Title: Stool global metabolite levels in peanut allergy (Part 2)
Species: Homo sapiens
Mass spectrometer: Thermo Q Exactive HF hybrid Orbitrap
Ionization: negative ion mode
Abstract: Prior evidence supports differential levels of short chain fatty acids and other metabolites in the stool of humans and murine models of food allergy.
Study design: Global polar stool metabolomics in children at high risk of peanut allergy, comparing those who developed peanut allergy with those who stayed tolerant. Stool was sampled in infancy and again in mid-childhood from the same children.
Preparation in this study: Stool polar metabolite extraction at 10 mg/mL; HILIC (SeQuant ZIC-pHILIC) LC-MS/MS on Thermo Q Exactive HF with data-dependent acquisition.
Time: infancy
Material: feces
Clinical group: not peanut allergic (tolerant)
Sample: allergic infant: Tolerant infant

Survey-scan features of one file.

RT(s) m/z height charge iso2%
372 260.1038 4.1e4 - -
374 569.1360 1.5e5 1 -
374 157.1227 1.1e5 - -
374 251.1129 1.1e5 - -
374 145.0137 9.0e4 - -
374 96.9688 6.9e4 - -
374 115.0391 6.0e4 - -
374 240.0846 5.0e4 - -
374 236.0855 4.5e4 - -
375 239.0281 4.5e4 - -
375 537.1942 4.3e4 - -
375 155.0798 3.7e4 - -
376 339.1293 2.4e5 1 -
376 187.0606 1.1e5 - -
376 315.1672 4.4e4 - -
376 263.0773 4.2e4 - -
376 144.0296 3.7e4 - -
376 77.7631 3.4e4 - -
378 195.0327 2.2e5 - -
378 156.0486 1.3e5 - -
378 177.0271 5.8e4 - -
378 128.0344 4.8e4 - -
378 364.1248 3.7e4 - -
379 160.0067 2.4e5 - -
379 147.0650 1.8e5 - -
379 134.0463 1.2e5 - -
379 178.9649 7.6e4 - -
379 73.0518 7.5e4 - -
379 221.0923 5.5e4 - -
379 255.0985 4.9e4 - -
379 151.0393 4.3e4 - -
379 73.0623 4.0e4 - -
380 143.1070 1.2e5 - -
380 110.9749 1.1e5 - -
380 113.0234 7.8e4 - -
381 124.0066 1.4e5 - -
381 165.0552 1.2e5 - -
381 163.0608 1.2e5 - -
381 87.0585 1.1e5 - -
381 131.0706 9.6e4 - -
381 176.0378 6.1e4 - -
381 98.0237 5.8e4 - -
381 76.9692 5.7e4 - -
383 127.0756 2.4e5 - -
383 258.1457 2.2e5 1 -
383 134.0464 1.7e5 - -
383 217.0350 1.2e5 - -
383 124.0058 1.1e5 - -
383 87.0295 1.1e5 - -
383 632.2409 8.3e4 - -
383 436.2298 8.1e4 - -
383 129.0183 7.8e4 - -
383 230.5903 7.2e4 - -
383 134.0532 7.2e4 - -
383 525.1457 7.2e4 - -
383 247.0457 7.0e4 - -
383 315.1268 6.1e4 - -
383 95.9791 5.8e4 - -
383 77.9478 4.7e4 - -
384 188.0560 2.4e5 1 -
384 161.0448 1.6e5 - -
384 288.1564 1.3e5 - -
384 117.0542 1.1e5 - -
384 142.0498 1.1e5 - -
384 157.0865 9.6e4 - -
384 251.1033 8.6e4 - -
384 383.0438 6.1e4 - -
384 115.0392 6.0e4 - -
384 90.9704 5.8e4 - -
385 157.0860 1.3e5 - -
385 218.0444 8.1e4 - -
385 166.9566 7.4e4 - -
385 90.9700 7.1e4 - -
387 101.0598 2.2e5 - -
387 166.0535 1.9e5 - -
387 221.0659 1.3e5 - -
387 283.1188 8.6e4 - -
387 187.0608 7.8e4 - -
387 218.1622 7.7e4 - -
387 130.0865 6.8e4 - -
387 116.0708 6.3e4 - -
387 175.0587 6.0e4 - -
388 315.1448 1.9e5 1 -
388 134.0463 1.9e5 - -
388 244.1301 1.8e5 - -
388 87.0588 1.0e5 - -
388 173.0447 8.7e4 - -
388 115.0748 6.7e4 - -
388 133.5587 5.3e4 - -
388 344.1110 4.6e4 - -
388 223.0817 4.4e4 - -
390 144.9747 1.8e5 - -
390 117.0548 1.7e5 - -
390 143.1070 1.5e5 - -
390 88.0475 1.1e5 - -
390 163.0602 1.1e5 - -
390 159.0290 9.4e4 - -
390 228.0332 6.3e4 - -
390 148.0687 5.3e4 - -
390 106.0400 5.0e4 - -
390 332.0597 5.0e4 - -
390 227.2011 4.7e4 - -
391 111.0072 8.4e4 - -
391 162.0222 7.0e4 - -
391 123.9012 6.1e4 - -
391 125.0348 5.7e4 - -
391 345.1780 5.4e4 - -
391 198.0764 5.4e4 - -
391 235.1185 4.3e4 - -
391 157.0135 3.6e4 - -
393 210.0878 2.4e5 1 -
393 251.0781 4.4e4 - -
393 128.0345 3.9e4 - -
393 250.1045 3.8e4 - -
394 87.0296 8.4e4 - -
394 198.0402 4.9e4 - -
394 87.0077 4.5e4 - -
394 400.1615 4.0e4 - -
395 88.0392 9.7e4 - -
395 142.0504 9.5e4 - -
395 215.0557 6.5e4 - -
395 210.1256 6.0e4 2 -
395 116.0708 5.9e4 - -
395 122.0240 5.9e4 - -
395 85.0283 5.3e4 - -
395 84.9501 4.5e4 - -
395 314.0667 3.9e4 - -
395 122.9668 3.8e4 - -
397 497.0915 1.6e5 - -
397 82.9530 1.5e5 - -
397 113.0236 1.2e5 - -
397 447.0927 1.1e5 1 -
397 431.2214 1.0e5 - -
397 131.0342 8.3e4 - -
397 87.0590 7.5e4 - -
397 130.0866 6.4e4 - -
397 268.1270 5.4e4 - -
397 631.2560 5.0e4 - -
397 499.0888 4.6e4 - -
397 93.0178 3.6e4 - -
399 164.0573 1.7e5 - -
399 207.0869 1.3e5 - -
399 595.1883 1.1e5 - -
399 115.0756 1.1e5 - -
399 93.0002 8.7e4 - -
399 580.1548 8.6e4 - -
399 131.0706 7.2e4 - -
399 163.0396 5.2e4 - -
399 156.0410 5.1e4 - -
399 287.0409 4.9e4 - -
399 477.1040 4.7e4 - -
399 203.0319 4.6e4 - -
399 159.0658 4.6e4 - -
399 175.0603 4.1e4 - -
399 737.2370 3.9e4 - -
401 181.0933 1.2e5 - -
401 238.0718 5.5e4 - -
402 274.1408 5.6e4 - -
402 281.0877 5.5e4 - -
402 223.0643 4.4e4 - -
402 133.5592 4.1e4 - -
402 277.0927 4.0e4 - -
402 208.0609 3.5e4 - -
404 413.2813 5.8e4 - -
404 617.1931 5.2e4 1 -
404 277.0832 5.1e4 - -
404 125.0347 3.8e4 - -
404 75.0331 3.5e4 - -
405 160.0398 6.0e4 - -
405 74.9896 5.2e4 - -
405 281.1143 4.9e4 - -
405 216.0873 4.7e4 - -
407 181.0053 1.0e5 - -
407 88.0393 7.5e4 - -
407 92.0204 5.7e4 - -
407 114.9353 5.0e4 - -
407 122.0240 3.5e4 - -
409 121.0287 1.3e5 - -
409 663.1886 1.2e5 1 -
409 123.9012 8.3e4 - -
409 131.0342 8.2e4 - -
409 96.9763 4.7e4 - -
410 435.1118 2.4e5 1 -
410 133.0574 2.3e5 - -
410 147.0292 2.1e5 - -
410 187.0719 1.7e5 - -
410 455.1406 1.2e5 1 -
410 395.1192 9.6e4 - -
410 76.9689 4.8e4 - -
410 324.1677 4.7e4 - -
410 204.0589 4.3e4 - -
410 207.1021 4.1e4 - -
410 117.0184 3.5e4 - -
412 161.0642 4.4e4 - -
412 169.0976 3.6e4 - -
412 187.0242 3.5e4 - -
413 103.0205 1.6e5 - -
413 103.0584 1.4e5 - -
413 137.0237 1.1e5 - -
413 90.9703 7.2e4 - -
